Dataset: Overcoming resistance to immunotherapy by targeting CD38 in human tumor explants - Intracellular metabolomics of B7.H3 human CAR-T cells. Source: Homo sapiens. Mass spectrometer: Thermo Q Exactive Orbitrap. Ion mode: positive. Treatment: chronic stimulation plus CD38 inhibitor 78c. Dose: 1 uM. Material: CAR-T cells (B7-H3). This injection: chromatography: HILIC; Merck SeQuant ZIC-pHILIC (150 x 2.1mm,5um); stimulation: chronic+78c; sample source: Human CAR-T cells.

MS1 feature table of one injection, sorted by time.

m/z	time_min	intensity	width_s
116.079	4.62	6.1e5	15
168.150	4.62	3.4e5	59
289.077	4.62	3.3e5	14
230.144	4.62	3.2e5	9
320.098	4.62	2.5e5	26
289.042	4.64	7.1e5	22
289.034	4.64	3.7e5	20
333.019	4.64	2.9e5	12
352.064	4.66	1.4e6	17
115.063	4.66	3.6e5	14
327.011	4.67	2.1e6	12
120.081	4.67	1.5e6	5
271.045	4.67	6.4e5	21
117.090	4.67	5.8e5	10
139.067	4.67	5.8e5	16
233.163	4.67	5.3e5	17
243.050	4.67	4.8e5	22
306.082	4.67	4.7e5	27
500.152	4.67	3.6e5	13
599.086	4.67	3.1e5	16
308.125	4.67	2.3e5	9
300.069	4.69	8.0e5	16
339.130	4.69	5.5e5	44
334.113	4.71	1.1e6	20
289.039	4.71	9.5e5	20
117.081	4.71	5.2e5	10
272.076	4.71	3.5e5	28
328.114	4.71	2.3e5	50
111.081	4.73	1.3e6	5
197.092	4.73	9.6e5	28
162.113	4.73	5.8e5	20
146.081	4.73	5.4e5	26
267.098	4.73	2.3e5	34
176.093	4.75	2.3e6	5
178.109	4.75	2.3e6	7
164.093	4.75	2.3e6	6
153.114	4.75	2.2e6	6
195.124	4.75	2.2e6	7
153.077	4.75	2.2e6	5
164.082	4.75	2.1e6	5
232.120	4.75	2.0e6	6
198.088	4.75	2.0e6	36
129.102	4.75	2.0e6	5
195.088	4.75	1.9e6	7
148.087	4.75	1.9e6	5
180.113	4.75	1.9e6	5
223.119	4.75	1.9e6	5
204.125	4.75	1.9e6	6
218.104	4.75	1.9e6	5
99.055	4.75	1.8e6	5
168.077	4.75	1.8e6	5
192.087	4.75	1.7e6	5
188.092	4.75	1.7e6	80
103.087	4.75	1.7e6	8
139.087	4.75	1.6e6	5
178.098	4.75	1.5e6	5
182.129	4.75	1.4e6	5
196.108	4.75	1.4e6	5
222.098	4.75	1.4e6	5
189.114	4.75	1.4e6	6
221.104	4.75	1.4e6	7
259.130	4.75	1.3e6	9
109.076	4.75	1.3e6	5
95.061	4.75	1.2e6	8
246.135	4.75	1.2e6	5
243.098	4.75	1.2e6	5
134.071	4.75	1.2e6	5
177.077	4.75	1.1e6	6
219.099	4.75	1.1e6	6
150.066	4.75	1.1e6	6
194.093	4.75	1.1e6	5
263.125	4.75	1.0e6	8
108.056	4.75	9.8e5	8
87.055	4.75	9.5e5	7
244.119	4.75	9.2e5	6
235.119	4.75	8.9e5	6
198.124	4.75	8.9e5	5
135.067	4.75	8.2e5	6
256.130	4.75	8.1e5	5
227.103	4.75	7.9e5	10
286.141	4.75	7.8e5	6
214.109	4.75	7.7e5	6
173.082	4.75	7.6e5	6
190.098	4.75	7.4e5	6
169.097	4.75	6.9e5	5
187.098	4.75	6.8e5	7
117.102	4.75	6.7e5	5
127.098	4.75	6.6e5	3
228.124	4.75	6.4e5	9
272.125	4.75	6.4e5	5
125.108	4.75	6.2e5	8
167.101	4.75	6.1e5	6
249.135	4.75	6.1e5	8
115.050	4.75	6.1e5	6
257.114	4.75	6.0e5	9
244.130	4.75	5.8e5	6
284.125	4.75	5.6e5	5
230.140	4.75	5.6e5	20
246.098	4.75	5.1e5	7
255.109	4.75	5.1e5	17
257.150	4.75	4.9e5	8
224.103	4.75	4.7e5	6
176.082	4.75	4.6e5	6
206.093	4.75	4.5e5	23
302.135	4.75	4.4e5	6
270.109	4.75	4.3e5	21
190.071	4.75	4.3e5	12
279.118	4.75	4.2e5	21
200.092	4.75	4.0e5	19
309.127	4.75	3.9e5	55
135.055	4.75	3.3e5	12
166.072	4.75	3.3e5	5
235.069	4.79	4.0e5	16
245.113	4.81	2.3e6	22
229.082	4.81	2.1e6	38
353.117	4.81	1.5e6	59
305.077	4.81	7.7e5	24
295.140	4.81	3.3e5	29
463.159	4.83	1.1e6	13
229.109	4.83	6.0e5	24
176.177	4.83	2.6e5	14
278.114	4.85	2.2e6	20
248.151	4.85	2.0e6	15
155.045	4.85	7.8e5	34
229.155	4.85	3.3e5	21
270.133	4.85	3.1e5	16
454.135	4.87	1.8e6	15
140.079	4.87	1.1e6	15
217.140	4.87	9.0e5	16
174.107	4.87	5.5e5	15
118.065	4.87	5.1e5	22
103.054	4.87	4.7e5	16
414.246	4.87	4.6e5	16
220.077	4.87	4.3e5	19
354.120	4.87	4.1e5	57
110.078	4.87	3.7e5	14
400.244	4.87	2.8e5	81
242.077	4.87	2.3e5	34
246.117	4.89	2.4e5	17
179.093	4.91	2.0e6	5
155.093	4.91	2.0e6	5
167.093	4.91	1.6e6	5
181.109	4.91	1.5e6	7
170.093	4.91	1.5e6	5
156.077	4.91	1.5e6	5
149.082	4.91	1.3e6	5
208.120	4.91	1.2e6	7
141.077	4.91	1.2e6	7
126.103	4.91	1.2e6	6
206.104	4.91	1.2e6	5
128.082	4.91	1.2e6	6
209.104	4.91	1.1e6	5
142.098	4.91	1.1e6	5
197.103	4.91	1.1e6	7
165.077	4.91	1.1e6	5
123.067	4.91	1.1e6	5
138.103	4.91	1.1e6	5
191.093	4.91	1.0e6	5
139.098	4.91	1.0e6	5
176.106	4.91	1.0e6	19
195.088	4.91	9.9e5	5
175.098	4.91	9.8e5	5
153.077	4.91	9.2e5	5
183.088	4.91	8.8e5	8
145.097	4.91	8.8e5	5
164.093	4.91	8.4e5	5
142.061	4.91	7.8e5	6
111.092	4.91	7.6e5	5
169.085	4.91	7.6e5	16
183.124	4.91	7.4e5	7
231.124	4.91	6.1e5	20
161.082	4.91	5.3e5	3
233.114	4.91	5.1e5	13
121.076	4.91	4.9e5	12
176.124	4.91	4.3e5	12
198.124	4.91	4.1e5	8
264.108	4.91	4.0e5	5
250.192	4.91	3.8e5	19
201.114	4.91	3.4e5	10
242.124	4.91	3.2e5	7
162.103	4.91	2.9e5	16
271.130	4.91	2.9e5	8
203.220	4.91	2.5e5	112
246.098	4.91	2.4e5	8
129.109	4.93	1.1e6	10
176.122	4.93	9.9e5	14
114.073	4.93	9.8e5	14
129.111	4.93	6.0e5	7
152.108	4.95	1.6e6	16
158.045	4.95	8.9e5	15
176.104	4.95	5.3e5	20
286.187	4.95	4.4e5	13
176.126	4.95	2.9e5	10
176.175	4.95	2.6e5	10
287.088	4.97	2.2e6	35
127.050	4.97	9.7e5	34
113.035	4.97	3.1e5	45
202.129	4.97	3.1e5	13
176.101	4.97	2.9e5	19
301.103	4.98	6.4e5	20
148.054	4.98	2.9e5	26
347.078	5.00	2.3e5	28
265.104	5.02	2.5e5	19
266.114	5.02	2.3e5	27
189.074	5.06	1.2e6	16
153.114	5.06	6.4e5	8
172.072	5.06	3.4e5	15
242.114	5.08	1.5e6	37
290.087	5.08	7.6e5	88
257.094	5.08	4.2e5	19
288.091	5.08	3.7e5	30
231.086	5.08	3.7e5	22
175.072	5.08	3.6e5	42
213.104	5.10	3.5e5	14
312.119	5.10	2.7e5	87
291.082	5.10	2.4e5	15
158.081	5.12	2.5e5	26
386.192	5.12	2.5e5	48
171.077	5.14	2.2e6	23
232.095	5.14	4.3e5	23
259.093	5.14	4.0e5	21
237.098	5.14	2.7e5	15
123.055	5.16	1.4e6	26
158.111	5.16	3.7e5	14
122.097	5.16	2.4e5	16
150.055	5.16	2.3e5	22
252.034	5.18	2.0e6	57
273.119	5.18	1.1e6	20
294.155	5.18	9.7e5	41
251.038	5.18	5.7e5	49
184.061	5.18	4.5e5	58
174.057	5.18	4.3e5	56
100.076	5.18	4.1e5	36
185.083	5.18	3.4e5	22
166.050	5.18	2.8e5	21
331.114	5.18	2.7e5	62
123.081	5.20	1.5e6	16
335.071	5.20	6.5e5	27
437.081	5.20	6.1e5	37
226.069	5.20	5.3e5	16
248.094	5.20	4.6e5	13
186.089	5.20	3.6e5	14
185.099	5.20	2.9e5	9
231.110	5.20	2.7e5	12
168.085	5.20	2.6e5	21
303.119	5.20	2.3e5	20
334.075	5.20	2.3e5	24
159.028	5.22	5.1e5	15
314.088	5.22	3.3e5	9
98.097	5.22	3.3e5	14
395.092	5.22	2.9e5	14
331.131	5.22	2.9e5	12
415.099	5.24	1.5e6	40
224.053	5.24	7.6e5	13
158.124	5.24	3.6e5	8
456.155	5.24	2.3e5	37
102.055	5.26	2.1e6	47
101.071	5.26	1.4e6	8
102.066	5.26	9.4e5	6
202.095	5.26	6.3e5	21
169.109	5.26	6.1e5	14
130.098	5.26	5.5e5	5
205.090	5.26	5.2e5	19
117.066	5.26	5.2e5	10
121.069	5.26	5.0e5	56
155.101	5.26	2.9e5	24
84.064	5.26	2.9e5	86
198.186	5.26	2.3e5	44
247.092	5.28	1.8e6	19
273.126	5.28	7.5e5	10
89.071	5.28	7.3e5	21
85.076	5.28	6.7e5	5
109.076	5.28	6.0e5	19
282.118	5.28	5.4e5	28
276.144	5.28	4.9e5	40
148.067	5.28	4.6e5	50
244.082	5.28	3.9e5	33
285.072	5.28	3.8e5	53
125.090	5.28	2.8e5	45
203.103	5.30	1.6e6	23
124.040	5.30	8.5e5	17
138.055	5.30	7.8e5	30
302.135	5.30	6.1e5	22
178.098	5.30	5.3e5	21
173.082	5.30	4.8e5	10
228.134	5.30	3.3e5	15
276.196	5.30	2.8e5	60
173.084	5.31	1.2e6	10
176.092	5.31	1.0e6	38
103.039	5.31	3.4e5	28
253.080	5.31	3.4e5	30
262.165	5.31	3.1e5	27
169.134	5.31	3.0e5	169
272.075	5.31	2.7e5	29
108.068	5.33	6.7e5	15
160.061	5.33	4.8e5	26
199.089	5.33	3.0e5	15
126.079	5.33	2.8e5	12
251.070	5.37	6.3e5	16
321.082	5.37	5.4e5	26
174.089	5.39	1.4e6	16
234.097	5.39	9.6e5	49
189.087	5.39	7.8e5	57
148.056	5.39	3.5e5	20
303.100	5.39	3.2e5	51
308.619	5.39	2.8e5	43
137.082	5.41	1.8e6	5
123.067	5.41	8.3e5	5
194.104	5.41	6.5e5	5
220.119	5.41	6.1e5	14
173.032	5.41	3.3e5	14
234.135	5.41	3.1e5	14
289.139	5.41	3.0e5	22
222.098	5.41	3.0e5	13
326.065	5.41	2.7e5	10
149.058	5.41	2.4e5	47
219.124	5.41	2.4e5	9
329.115	5.43	7.1e5	10
139.113	5.43	4.0e5	9
408.057	5.43	2.7e5	13
304.084	5.45	1.0e6	14
322.094	5.45	7.5e5	10
148.055	5.45	4.2e5	47
87.044	5.45	3.0e5	15
370.234	5.45	2.8e5	16
303.087	5.45	2.7e5	9
426.068	5.45	2.4e5	6
420.151	5.47	4.3e5	19
86.060	5.49	1.5e6	33
427.168	5.49	8.8e5	19
308.118	5.49	7.3e5	51
240.098	5.49	3.9e5	55
105.074	5.49	3.2e5	61
190.051	5.49	3.0e5	73
180.146	5.51	7.2e5	14
91.107	5.51	6.2e5	14
261.072	5.51	2.6e5	19
323.087	5.51	2.5e5	31
132.066	5.53	2.7e5	56
139.115	5.55	4.4e5	8
173.129	5.57	3.5e5	19
244.119	5.57	2.8e5	21
207.182	5.57	2.5e5	16
328.114	5.57	2.4e5	38
150.116	5.57	2.4e5	17
251.135	5.59	3.7e5	10
200.165	5.59	2.6e5	73
153.066	5.60	2.0e6	22
168.069	5.60	8.4e5	38
281.134	5.60	7.3e5	42
212.199	5.60	4.2e5	19
198.113	5.60	3.1e5	138
159.077	5.62	7.8e5	17
227.086	5.62	6.6e5	15
239.066	5.66	5.3e5	67
230.066	5.66	4.3e5	34
337.114	5.66	3.7e5	66
328.103	5.66	3.5e5	28
285.108	5.68	1.1e6	19
178.071	5.68	4.3e5	65
307.114	5.68	4.3e5	18
123.041	5.68	3.2e5	108
85.029	5.68	2.7e5	55
112.040	5.70	8.0e5	33
163.072	5.74	1.4e6	15
256.093	5.74	5.2e5	24
330.119	5.74	2.6e5	15
164.056	5.74	2.5e5	14
275.124	5.76	1.1e6	15
338.146	5.76	4.5e5	29
115.123	5.76	4.1e5	89
145.061	5.76	4.0e5	23
315.119	5.76	3.7e5	51
124.051	5.76	3.7e5	19
252.098	5.76	2.7e5	31
290.135	5.76	2.6e5	16
332.145	5.76	2.6e5	21
217.119	5.78	2.0e6	14
140.082	5.78	2.0e6	6
151.098	5.78	1.5e6	5
154.098	5.78	1.5e6	5
110.071	5.78	1.3e6	7
179.093	5.78	1.2e6	5
170.093	5.78	1.1e6	7
184.108	5.78	1.1e6	24
155.093	5.78	1.0e6	5
156.077	5.78	9.8e5	5
117.066	5.78	9.8e5	5
193.109	5.78	9.6e5	5
167.093	5.78	9.0e5	5
128.082	5.78	8.9e5	5
181.109	5.78	7.7e5	5
123.067	5.78	7.7e5	5
114.066	5.78	7.6e5	5
149.082	5.78	7.1e5	9
169.109	5.78	6.7e5	5
209.104	5.78	6.6e5	5
139.098	5.78	6.5e5	5
126.103	5.78	6.5e5	5
168.113	5.78	6.4e5	6
